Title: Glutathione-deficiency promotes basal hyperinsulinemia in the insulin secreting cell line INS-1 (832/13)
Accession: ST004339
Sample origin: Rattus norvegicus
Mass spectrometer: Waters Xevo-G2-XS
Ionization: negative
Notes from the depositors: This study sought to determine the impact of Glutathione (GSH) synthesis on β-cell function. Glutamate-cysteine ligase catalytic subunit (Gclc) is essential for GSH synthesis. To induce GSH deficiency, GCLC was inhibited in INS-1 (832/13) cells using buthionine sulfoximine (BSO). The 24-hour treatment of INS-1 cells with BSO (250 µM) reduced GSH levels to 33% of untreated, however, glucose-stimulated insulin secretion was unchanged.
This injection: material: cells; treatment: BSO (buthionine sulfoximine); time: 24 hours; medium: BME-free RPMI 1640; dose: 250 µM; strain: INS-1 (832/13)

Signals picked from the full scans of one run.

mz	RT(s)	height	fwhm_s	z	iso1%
250.144	26	6.9e5	1	-	-
339.385	26	9.5e5	2	1	28
341.201	26	8.8e5	2	-	-
340.540	26	1.4e5	2	-	-
469.284	26	1.4e5	2	1	18
687.370	26	1.1e5	2	1	36
339.207	27	6.0e6	2	-	-
340.203	27	3.1e6	2	-	-
441.252	27	2.3e5	1	1	15
226.018	27	1.9e5	2	1	8
687.376	27	1.2e5	2	1	34
325.366	27	2.5e6	2	1	30
327.184	27	2.5e6	2	1	5
325.601	27	5.5e5	2	-	-
417.210	27	5.0e5	2	1	19
673.359	27	2.4e5	2	1	31
327.514	27	1.4e5	2	-	-
393.171	27	8.6e4	3	1	17
325.190	27	8.0e6	3	-	-
311.176	27	7.7e6	2	-	-
326.190	27	5.0e6	2	-	-
312.342	27	1.2e6	2	1	29
659.344	27	3.2e5	2	1	30
481.300	27	8.8e4	3	1	28
311.347	27	3.1e6	2	-	-
313.167	27	2.7e6	2	1	6
183.013	27	1.1e6	2	1	8
311.575	27	7.3e5	2	-	-
645.329	27	2.9e5	2	1	31
485.279	27	1.1e5	2	1	21
197.027	27	1.1e5	2	-	-
314.665	27	9.3e4	1	-	-
297.158	28	6.7e6	2	-	-
312.175	28	4.8e6	3	-	-
298.158	28	3.2e6	2	-	-
299.153	28	1.1e6	2	1	7
297.325	28	1.0e6	2	-	-
631.310	28	1.7e5	2	1	29
298.473	28	1.1e5	2	-	-
1175.780	28	1.9e5	2	1	71
337.185	28	1.1e5	3	1	13
323.170	28	2.8e5	3	1	15
283.139	28	1.7e5	1	-	-
217.016	28	1.1e5	2	-	-
915.602	29	4.1e5	1	1	49
251.097	29	4.8e5	2	-	-
203.001	29	3.7e5	2	1	6
309.154	29	3.1e5	2	1	14
485.068	29	4.6e5	2	1	19
273.127	29	3.0e5	2	2	22
295.136	29	1.2e5	3	1	15
403.066	30	2.9e5	1	-	-
333.230	30	2.6e5	1	1	20
655.423	30	9.5e5	2	1	32
307.156	30	2.0e5	1	1	13
388.157	31	2.6e6	2	1	19
330.049	31	1.2e6	1	-	-
343.171	31	9.4e5	2	1	19
331.045	31	4.4e5	1	1	7
329.230	31	3.3e5	1	1	31
309.040	31	2.4e5	1	1	15
653.406	31	1.6e5	1	1	34
365.022	31	1.1e5	2	-	-
375.051	31	9.0e4	1	1	16
390.237	31	2.1e5	2	1	18
82.953	31	1.7e5	3	-	-
221.156	31	1.6e5	3	-	-
374.247	31	4.5e6	2	1	35
247.045	31	8.0e5	2	-	-
420.251	31	1.7e5	2	1	20
158.060	31	1.7e5	2	1	10
248.044	31	9.9e4	2	-	-
355.196	32	1.1e5	2	1	17
311.297	32	1.0e5	2	1	18
358.237	32	8.8e4	2	-	-
285.272	33	3.8e5	2	-	-
281.247	33	3.6e5	2	1	16
365.266	33	8.6e4	2	-	-
351.251	33	8.5e4	2	-	-
256.237	33	2.3e6	3	1	7
341.179	33	3.1e5	3	1	14
301.217	33	1.2e5	1	-	-
255.235	33	6.1e6	3	-	-
297.243	33	8.3e5	1	1	14
283.435	33	6.6e5	3	1	31
227.201	33	2.1e5	2	1	11
195.138	34	7.1e5	1	1	11
239.128	34	6.2e5	1	1	10
389.235	34	2.6e5	2	-	-
417.269	34	2.1e5	3	1	22
132.995	34	1.3e5	2	-	-
327.165	34	2.5e5	2	1	15
199.006	34	2.2e5	2	1	8
659.541	34	1.4e5	2	1	43
299.259	35	8.1e5	1	1	14
301.217	35	1.2e5	2	1	18
207.011	35	2.7e5	2	1	9
121.028	35	2.2e5	1	1	7
474.359	35	1.4e5	1	1	24
472.345	35	1.4e5	2	1	24
446.329	36	4.8e5	2	1	18
444.315	36	3.1e5	2	1	21
171.137	36	2.6e5	2	1	8
418.298	36	2.3e5	2	1	20
365.342	36	2.8e5	1	1	20
416.282	36	9.7e4	2	-	-
355.265	37	4.2e5	1	1	18
357.280	37	1.5e5	1	1	21
337.309	37	1.1e5	1	1	19
333.279	37	8.5e4	1	1	18
305.246	37	6.8e5	2	1	14
309.280	37	3.7e5	2	1	14
331.263	37	3.2e5	1	-	-
395.245	37	2.9e5	2	1	16
357.151	37	2.6e5	1	1	17
388.250	37	2.0e5	3	1	18
311.296	37	1.6e5	2	1	14
307.264	37	1.6e5	2	1	14
327.232	37	2.2e6	2	1	17
329.247	37	5.9e5	2	1	15
390.267	37	3.8e5	3	1	18
281.250	38	6.7e6	3	1	29
303.232	38	3.4e6	2	1	20
284.267	38	2.7e6	3	1	8
283.432	38	9.1e5	2	-	-
283.580	38	2.6e5	2	-	-
587.500	38	1.6e5	2	1	32
284.577	38	1.3e5	2	1	21
589.515	38	1.1e5	2	1	33
283.266	38	5.9e6	3	-	-
279.235	38	4.3e6	2	1	22
585.486	38	1.5e5	2	1	31
137.023	39	1.3e5	2	1	7
269.249	39	3.8e5	3	1	13
267.234	39	1.5e5	3	1	15
171.012	39	3.3e5	2	1	6
561.485	39	1.2e5	2	1	33
557.455	39	9.8e4	2	1	33
255.238	39	8.0e6	2	-	-
277.216	39	1.1e6	2	1	14
362.238	39	3.2e5	2	1	16
256.237	40	3.8e6	2	1	10
253.217	40	2.3e6	2	1	13
255.392	40	1.6e6	2	-	-
256.391	40	4.9e5	2	-	-
533.456	40	4.4e5	2	1	25
323.221	40	9.9e4	2	1	15
241.216	40	6.3e5	2	1	12
251.201	40	1.6e5	2	1	13
227.201	41	3.1e6	2	1	11
865.803	41	1.9e5	1	-	-
841.795	41	1.3e5	1	-	-
857.533	41	8.5e4	2	1	38
865.508	41	5.5e6	2	1	53
841.504	41	4.8e6	2	1	50
843.518	41	4.7e6	2	1	35
845.534	41	1.9e6	2	1	32
817.795	41	2.4e5	2	1	5
821.189	41	2.0e5	2	-	-
839.488	41	1.4e5	2	1	41
833.534	41	1.2e5	2	1	26
821.353	41	9.6e4	1	-	-
247.039	41	9.2e4	1	-	-
793.502	41	7.5e6	2	1	50
817.507	41	7.1e6	2	1	48
791.490	41	6.4e6	2	1	40
797.533	41	6.1e6	2	1	34
819.805	41	1.4e6	2	1	14
805.509	41	7.6e5	2	1	34
815.489	41	7.2e5	2	1	37
795.805	41	4.4e5	2	1	13
789.474	41	4.2e5	2	1	38
783.516	41	4.1e5	2	1	31
781.505	41	3.6e5	2	1	33
807.519	41	3.1e5	2	1	25
793.790	41	2.8e5	2	1	6
791.773	41	2.4e5	2	-	-
820.180	41	2.3e5	2	-	-
821.057	41	1.5e5	2	1	7
225.184	41	1.4e5	2	-	-
809.533	41	1.4e5	2	1	30
811.548	41	1.2e5	2	1	37
796.039	41	1.1e5	2	1	50
819.523	42	1.3e7	3	1	79
795.522	42	9.7e6	2	1	52
773.535	42	9.3e6	2	1	56
771.520	42	9.3e6	2	1	50
769.506	42	5.9e6	2	1	42
743.486	42	4.4e6	2	1	35
767.487	42	3.2e6	2	1	35
776.505	42	1.9e6	2	1	35
741.471	42	1.0e6	2	1	35
759.521	42	8.6e5	2	1	36
778.514	42	6.9e5	2	1	33
765.474	42	5.1e5	2	1	36
773.819	42	4.7e5	2	1	15
771.801	42	4.4e5	2	1	15
757.502	42	3.8e5	2	1	36
804.529	42	2.6e5	2	-	-
769.786	42	2.4e5	2	1	8
743.764	42	1.9e5	2	1	12
785.534	42	1.9e5	2	1	32
772.030	42	1.2e5	2	1	44
739.456	42	1.2e5	2	1	41
755.486	42	1.1e5	2	1	35
767.769	42	9.8e4	2	-	-
747.135	42	9.0e4	2	-	-
745.506	42	9.1e6	2	1	43
717.472	42	1.2e6	2	1	31
199.171	42	6.0e5	1	1	10
745.780	42	4.7e5	2	1	21
731.488	42	2.8e5	2	1	36
715.454	42	1.9e5	2	1	35
746.008	42	1.5e5	2	1	34
774.045	42	9.8e4	2	1	58
185.154	42	9.7e4	1	-	-
250.112	43	1.4e6	1	1	6
171.137	43	4.9e5	1	1	8
297.243	43	3.1e5	2	1	16
571.279	43	2.8e5	2	1	24
269.212	43	1.5e5	2	1	16
747.520	43	1.0e7	2	-	-
557.301	43	3.0e6	1	1	20
719.486	43	1.1e6	3	-	-
157.122	43	6.3e5	1	-	-
747.796	43	4.7e5	2	-	-
299.259	43	3.1e5	1	1	17
583.317	43	2.5e5	1	1	23
555.282	43	2.0e5	1	1	24
748.020	43	1.4e5	1	-	-
733.499	43	1.1e5	3	-	-
295.227	43	9.0e4	2	1	20
543.282	43	8.7e4	2	-	-
143.107	43	5.9e6	2	1	7
293.176	43	1.9e6	1	1	13
475.319	43	1.1e6	1	1	20
236.104	43	1.1e6	1	1	12
221.156	43	7.5e5	1	-	-
353.046	43	6.2e5	1	1	16
501.337	43	6.1e5	1	1	23
503.351	43	5.4e5	1	1	22
497.167	43	4.4e5	1	1	21
529.269	43	4.1e5	1	1	21
249.077	43	3.6e5	2	2	22
523.320	43	3.0e5	1	1	23
271.229	43	2.0e5	2	1	16
519.148	43	2.0e5	1	-	-
473.302	43	1.8e5	1	1	24
220.146	43	1.6e5	1	-	-
309.204	43	1.3e5	2	-	-
547.320	43	1.2e5	2	-	-
515.252	43	9.7e4	1	-	-
248.079	44	4.2e6	1	2	23
950.689	44	5.5e5	1	1	49
241.070	44	4.2e5	1	2	19
255.088	44	3.0e5	2	2	26
948.672	44	2.3e5	1	1	36
976.705	44	1.5e5	1	1	49
571.450	44	1.1e5	2	1	33
974.687	44	1.1e5	1	1	59
569.431	44	9.1e4	1	-	-
651.867	44	8.6e4	1	2	72
852.576	44	5.8e5	6	1	44
794.568	44	5.5e5	3	-	-
924.674	44	5.3e5	1	1	54
854.591	44	3.7e5	6	1	39
850.564	44	2.4e5	7	-	-
902.685	44	2.2e5	2	1	51
900.669	44	2.2e5	2	1	52
928.705	44	1.9e5	1	1	48
878.592	44	1.5e5	5	1	46
876.579	44	1.2e5	4	1	50
748.527	44	6.0e6	3	1	33
788.527	44	5.0e6	2	1	36
746.514	44	3.8e6	2	-	-
722.513	44	3.8e6	2	1	39
792.556	44	1.8e6	3	1	32
826.562	44	7.9e5	5	1	41
786.510	44	5.6e5	2	1	31
866.592	44	4.5e5	5	1	44
720.493	44	4.1e5	3	1	53
828.574	44	3.0e5	4	1	32
800.553	44	2.4e5	2	1	42
874.657	44	1.9e5	2	1	50
864.577	44	1.8e5	5	1	48
748.804	44	1.5e5	2	-	-
814.553	44	1.5e5	3	1	45
838.561	44	1.1e5	3	1	48
892.606	44	1.1e5	5	1	45
722.784	44	1.0e5	2	-	-
780.554	44	9.6e4	3	1	44
764.523	45	6.0e6	2	1	37
766.540	45	5.2e6	2	1	35
762.509	45	5.2e6	2	1	37
790.545	45	5.0e6	2	1	36
738.507	45	2.3e6	2	1	35
776.545	45	1.7e6	3	1	31
736.495	45	1.0e6	2	1	37
742.540	45	9.5e5	3	1	36
760.498	45	9.4e5	2	1	37
816.571	45	9.4e5	3	1	36
802.560	45	7.6e5	3	1	39
840.577	45	7.5e5	4	1	40
844.606	45	4.1e5	3	1	35
830.592	45	3.9e5	4	1	39
770.570	45	3.4e5	3	-	-
868.607	45	2.8e5	5	1	42
764.803	45	1.7e5	2	-	-
762.787	45	1.5e5	2	-	-
766.818	45	1.3e5	2	-	-
829.577	45	9.6e4	4	-	-
716.522	45	1.1e6	3	1	33
818.586	45	9.9e5	2	1	33
804.574	45	8.5e5	3	1	36
744.552	45	7.0e5	3	-	-
714.507	45	5.1e5	3	1	36
730.539	45	1.4e5	3	1	34
712.492	45	1.4e5	3	1	40
671.466	45	1.2e5	3	1	55
700.499	45	1.0e5	3	1	33
699.497	45	9.4e4	3	-	-
688.491	45	2.2e5	3	1	34
686.477	45	9.0e4	3	1	39
690.506	45	9.0e4	3	1	34
325.183	50	2.2e5	45	-	-
819.522	52	1.2e5	6	1	45
157.122	53	2.6e5	2	1	7
283.263	55	2.2e5	37	1	15
255.232	55	2.9e5	12	-	-
950.688	57	1.2e5	4	1	47
143.107	57	2.9e6	4	1	9
309.205	57	2.0e5	3	1	12
924.671	57	1.9e5	4	1	50
900.674	57	8.9e4	4	1	46
902.686	57	9.0e4	4	1	42
293.176	65	1.3e5	3	1	14
80.916	68	1.7e5	12	-	-
78.917	68	1.3e5	11	-	-
296.081	70	1.4e5	13	1	12
134.046	70	5.8e5	14	-	-
342.087	71	9.0e4	13	-	-
122.974	76	1.1e5	54	-	-
716.522	82	4.1e5	37	1	34
166.049	86	3.4e5	8	1	7
747.516	95	1.5e5	6	-	-
296.080	96	8.6e4	6	-	-
255.232	96	2.5e5	45	-	-
134.046	96	4.3e5	5	-	-
242.174	97	1.3e5	6	-	-
232.922	99	1.0e5	9	1	13
509.286	112	1.9e5	25	1	20
212.074	121	7.1e5	111	-	-
772.528	132	1.5e5	3	1	52
892.606	132	1.0e5	3	1	43
792.555	133	4.8e5	7	1	35
866.592	133	4.3e5	3	1	41
868.605	133	3.6e5	3	1	40
794.569	133	3.2e5	3	1	36
774.541	133	1.6e5	4	1	40
852.577	133	2.8e5	3	1	39
854.591	133	2.3e5	3	1	39
748.526	133	4.6e5	3	1	44
864.574	133	1.7e5	3	1	45
850.562	133	1.1e5	3	1	47
746.513	134	3.1e5	3	1	49
750.536	134	1.8e5	4	1	37
840.576	134	6.5e5	3	1	45
722.509	134	5.1e5	3	1	40
826.560	134	4.2e5	3	1	41
842.588	135	2.2e5	4	1	37
828.574	135	1.4e5	3	1	36
844.606	136	5.2e5	3	1	39
788.528	136	4.2e5	3	1	38
770.570	136	3.9e5	3	1	37
830.592	136	3.5e5	3	1	38
766.540	136	1.1e6	5	1	37
764.523	136	6.4e5	3	1	35
816.575	137	5.3e5	3	1	40
762.510	137	5.1e5	3	1	38
742.536	137	4.8e5	4	1	33
802.560	137	3.5e5	3	1	36
818.591	137	1.1e6	3	1	38
804.575	137	6.9e5	3	1	38
699.496	137	8.8e4	5	-	-
790.552	137	1.1e6	5	1	38
744.556	137	8.5e5	3	1	34
738.507	138	3.3e5	3	1	33
714.507	138	9.8e4	6	1	38
730.539	138	1.0e5	4	1	35
716.523	138	7.6e5	3	1	34
776.544	138	6.3e5	3	1	35
688.492	140	8.8e4	4	1	33
118.041	142	2.0e5	13	-	-
94.980	143	8.5e4	79	-	-
154.946	145	8.7e4	45	-	-
172.957	145	9.2e4	42	-	-
134.046	151	1.9e6	8	1	6
687.542	156	1.1e5	11	1	31
737.533	156	9.0e4	4	1	36
685.528	157	9.4e4	10	1	32
